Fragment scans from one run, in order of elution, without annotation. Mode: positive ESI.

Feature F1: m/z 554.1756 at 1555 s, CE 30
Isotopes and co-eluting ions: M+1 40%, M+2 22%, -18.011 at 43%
50.904/79 60.042/93 88.023/96 398.652/90 532.763/100

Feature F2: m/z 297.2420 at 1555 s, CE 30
50.433/28 54.289/32 55.334/37 85.648/30 89.330/34 94.448/27 94.791/30 100.076/38 121.943/40 158.650/37 182.451/33 186.579/38 214.280/60 214.293/100

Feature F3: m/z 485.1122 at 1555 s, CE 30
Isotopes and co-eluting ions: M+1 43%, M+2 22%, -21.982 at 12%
67.045/15 85.907/13 110.122/16 212.828/100

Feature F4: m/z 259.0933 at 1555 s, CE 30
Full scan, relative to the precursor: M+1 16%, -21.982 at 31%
63.015/89 69.986/92 106.919/89 189.861/88 212.234/91 228.082/100

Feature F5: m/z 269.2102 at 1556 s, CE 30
89.074/58 94.086/71 162.021/100 187.901/93

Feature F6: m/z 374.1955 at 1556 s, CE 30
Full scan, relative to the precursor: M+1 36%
62.021/16 94.048/15 162.028/18 162.954/16 213.981/100 360.854/18

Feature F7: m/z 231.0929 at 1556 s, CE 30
64.010/22 75.909/22 79.870/25 171.063/47 213.249/60 213.262/100 226.130/23 231.094/99

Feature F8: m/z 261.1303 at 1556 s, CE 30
58.910/36 61.007/38 62.982/37 70.996/31 177.981/33 214.090/100 214.102/66 240.191/33 261.130/79

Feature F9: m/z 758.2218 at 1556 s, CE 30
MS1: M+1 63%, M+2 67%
57.953/83 77.963/86 102.105/78 266.953/75 278.067/88 307.164/79 312.935/91 432.155/86 488.843/80 542.362/88 570.667/100

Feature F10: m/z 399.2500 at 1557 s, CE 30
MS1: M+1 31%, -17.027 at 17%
52.911/85 53.007/82 122.870/98 173.142/100 200.870/85 217.763/94

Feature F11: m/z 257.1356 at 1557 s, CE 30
50.040/33 57.082/34 94.103/35 257.136/100

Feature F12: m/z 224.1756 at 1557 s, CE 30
62.904/20 68.077/18 76.899/20 77.995/19 96.036/18 128.981/20 138.033/18 224.175/100

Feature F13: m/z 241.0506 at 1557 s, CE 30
56.979/31 116.038/33 162.993/47 177.008/87 196.039/31 198.881/33 241.050/100

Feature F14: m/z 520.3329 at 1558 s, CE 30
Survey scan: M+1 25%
87.048/19 165.108/19 193.217/16 212.898/100 338.883/23 372.665/21 396.118/18 409.826/18 476.165/24

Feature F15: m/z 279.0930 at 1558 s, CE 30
134.822/14 166.885/17 192.815/15 213.148/100 279.093/67

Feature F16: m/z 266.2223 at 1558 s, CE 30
60.903/36 112.129/36 143.101/49 221.125/75 266.222/100

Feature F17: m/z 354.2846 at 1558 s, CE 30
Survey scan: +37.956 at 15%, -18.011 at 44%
79.084/54 103.075/100 127.912/68 180.170/59 185.879/59 218.885/61 273.978/61 313.731/54 350.307/69

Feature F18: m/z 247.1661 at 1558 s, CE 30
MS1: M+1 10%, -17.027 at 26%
64.978/10 104.939/7 124.087/100

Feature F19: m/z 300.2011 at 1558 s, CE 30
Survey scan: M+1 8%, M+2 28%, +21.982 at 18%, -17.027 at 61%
72.981/46 89.060/100 133.086/55 136.909/42 146.963/34 173.820/34 193.016/39 228.959/41

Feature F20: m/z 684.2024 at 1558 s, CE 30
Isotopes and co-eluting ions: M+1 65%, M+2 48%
55.956/15 81.021/17 91.057/18 173.977/16 177.148/17 213.231/100 359.027/25 656.817/18

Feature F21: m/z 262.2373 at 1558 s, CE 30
90.977/40 181.035/24 213.818/27 214.216/28 262.237/100

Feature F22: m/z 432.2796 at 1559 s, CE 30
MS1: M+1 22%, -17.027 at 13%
86.914/42 87.966/48 89.060/100 119.086/57 133.086/56 271.977/46 328.749/52 342.248/49

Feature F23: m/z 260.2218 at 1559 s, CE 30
63.015/45 73.080/56 136.084/56 151.190/48 230.091/60 260.222/100

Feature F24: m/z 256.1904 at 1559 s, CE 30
79.923/28 89.060/100 133.085/44 153.942/27 166.955/29 174.069/69 256.190/72

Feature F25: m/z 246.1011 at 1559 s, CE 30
54.931/91 58.088/93 87.039/87 161.898/89 161.906/98 185.092/100 197.833/91 207.003/94

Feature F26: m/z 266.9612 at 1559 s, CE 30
55.020/82 114.130/89 161.997/93 180.916/90 183.108/87 185.903/100

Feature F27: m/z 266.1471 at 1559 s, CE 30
68.053/60 122.887/84 221.125/100 232.138/77

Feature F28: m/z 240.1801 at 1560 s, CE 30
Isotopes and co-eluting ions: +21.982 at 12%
60.047/14 73.029/12 75.052/11 161.904/18 164.078/17 167.056/13 212.232/100 229.210/14

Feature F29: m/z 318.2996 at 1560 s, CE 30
53.043/36 60.307/41 64.168/39 64.783/36 68.579/38 74.426/37 84.734/42 86.489/39 86.819/46 90.898/40 100.479/38 110.540/40 113.356/37 214.277/96 214.289/100 302.556/69 318.299/78

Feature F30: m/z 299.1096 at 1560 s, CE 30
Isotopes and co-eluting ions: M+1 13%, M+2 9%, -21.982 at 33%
53.934/61 78.885/65 102.023/79 166.064/68 179.118/71 212.023/64 299.110/100

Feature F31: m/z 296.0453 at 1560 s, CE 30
86.901/6 88.934/5 104.089/5 163.106/5 210.066/100 244.176/6 265.974/5

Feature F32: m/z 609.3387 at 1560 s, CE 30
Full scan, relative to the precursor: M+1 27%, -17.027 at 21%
95.920/84 256.997/91 269.868/75 344.351/90 370.106/100

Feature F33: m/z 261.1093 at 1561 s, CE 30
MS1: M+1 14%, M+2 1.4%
52.079/4 62.982/6 83.103/4 126.882/4 135.018/4 189.853/4 213.761/4 261.109/100

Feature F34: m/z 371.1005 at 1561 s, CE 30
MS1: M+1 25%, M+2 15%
68.049/30 73.047/60 91.058/39 99.114/29 207.262/28 214.137/62 214.149/100 237.250/30 285.009/44

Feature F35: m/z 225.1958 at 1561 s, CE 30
54.081/19 64.079/22 86.883/18 124.087/37 130.920/21 140.894/21 143.134/22 201.898/100 225.196/64

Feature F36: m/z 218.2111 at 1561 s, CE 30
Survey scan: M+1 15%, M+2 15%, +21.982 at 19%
118.945/9 122.126/10 207.760/10 213.764/42 218.211/100

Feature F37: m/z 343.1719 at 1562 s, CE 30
54.053/8 105.034/12 163.075/46 169.979/9 202.881/8 211.077/100 219.052/8

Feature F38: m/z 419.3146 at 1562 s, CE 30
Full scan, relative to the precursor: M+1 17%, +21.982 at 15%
60.031/13 83.031/11 197.131/13 212.049/100 387.474/14

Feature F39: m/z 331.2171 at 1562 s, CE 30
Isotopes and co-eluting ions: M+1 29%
81.906/25 89.052/22 124.937/32 127.934/30 217.852/26 331.216/100

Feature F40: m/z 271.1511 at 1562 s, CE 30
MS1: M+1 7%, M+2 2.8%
56.903/14 137.169/17 171.796/14 214.056/26 214.068/60 214.079/16 222.884/18 271.150/100

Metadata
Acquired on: Thermo Q Exactive HF-X Orbitrap
Method: reversed phase C30, polarity switching
Run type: pooled QC
Run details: material: Blood (plasma); sec fraction: QC Pool; chromatography: Reversed phase; Thermo Accucore C30 (150 x 2.1 mm, 2.6 µm)
Dataset: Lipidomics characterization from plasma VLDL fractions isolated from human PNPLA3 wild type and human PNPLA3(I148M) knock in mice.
